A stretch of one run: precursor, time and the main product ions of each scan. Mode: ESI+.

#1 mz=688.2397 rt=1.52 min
184.0719:16 496.3346:23 509.2857:3 518.3193:10 534.2984:10 554.2968:9 562.3068:4 562.3520:45 568.2831:5 568.3372:55 568.3712:9 568.4046:8 628.1940:12 629.2880:6 630.1913:100 647.1473:5

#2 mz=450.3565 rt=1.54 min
85.0296:3 195.0347:88 228.1336:3 237.0819:16 268.9491:6 287.1291:4 310.9921:6 329.0058:11 336.3081:4 353.0430:4 371.0533:80 371.2237:3 371.2812:9 371.3208:4 450.3585:100

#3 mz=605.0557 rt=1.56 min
217.0180:8 411.0406:6 415.2833:100 463.3044:7 497.3434:4 498.3437:16 556.3042:52 556.4387:4 587.0585:6

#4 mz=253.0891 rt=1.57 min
59.0634:34 116.9680:27 195.0361:100 253.0900:7

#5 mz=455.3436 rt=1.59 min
59.0625:10 195.0338:27 239.2422:5 257.2523:5 282.2754:6 294.9915:3 313.2742:100 314.2781:24 371.0508:34 389.0654:4 397.3391:5 421.2786:3 421.3597:3 436.2747:3 455.3481:23

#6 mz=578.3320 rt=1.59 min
184.0731:72 504.3485:6 522.3570:100 578.3302:20

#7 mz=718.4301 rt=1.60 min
184.0723:61 479.3317:4 496.3490:9 497.3434:6 498.3454:33 522.3519:63 578.2686:5 578.3311:27 578.3752:4 589.1808:16 614.1745:7 617.1807:4 632.1721:19 632.2645:4 650.1290:19 650.4034:39 650.4839:4 660.3880:5 674.4169:5 675.4805:6 692.2091:9 692.2598:4 692.2829:10 692.3531:5 692.4080:15 692.4438:25 692.4883:12 718.4344:100

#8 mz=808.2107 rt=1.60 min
184.0724:21 478.3262:4 497.3506:5 498.3487:9 522.3572:26 524.3480:3 578.3295:7 578.3600:5 589.1791:4 614.1816:81 616.1752:3 632.1807:8 632.2648:3 632.3936:3 650.1426:12 650.4029:20 692.2512:3 692.2866:5 692.4101:8 692.4672:3 692.5005:5 718.2753:3 718.4284:79 808.2120:100

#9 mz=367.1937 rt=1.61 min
240.2674:15 332.3312:100 367.1960:33

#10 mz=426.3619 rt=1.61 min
59.0624:6 85.0295:6 240.2681:8 332.3305:62 367.1946:34 367.2862:3 426.3578:100

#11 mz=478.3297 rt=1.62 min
332.3299:29 367.1920:18 367.2875:3 426.3569:100 478.3280:54

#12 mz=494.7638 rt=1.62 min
163.0143:4 332.3321:26 367.1916:27 419.2560:6 426.3567:100 434.2532:3 478.3282:80

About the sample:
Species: Rattus norvegicus
Preparation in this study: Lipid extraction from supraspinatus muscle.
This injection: material: supraspinatus muscle; setting: left shoulder; time: 30 days after surgery; health: rotator cuff tear
Project: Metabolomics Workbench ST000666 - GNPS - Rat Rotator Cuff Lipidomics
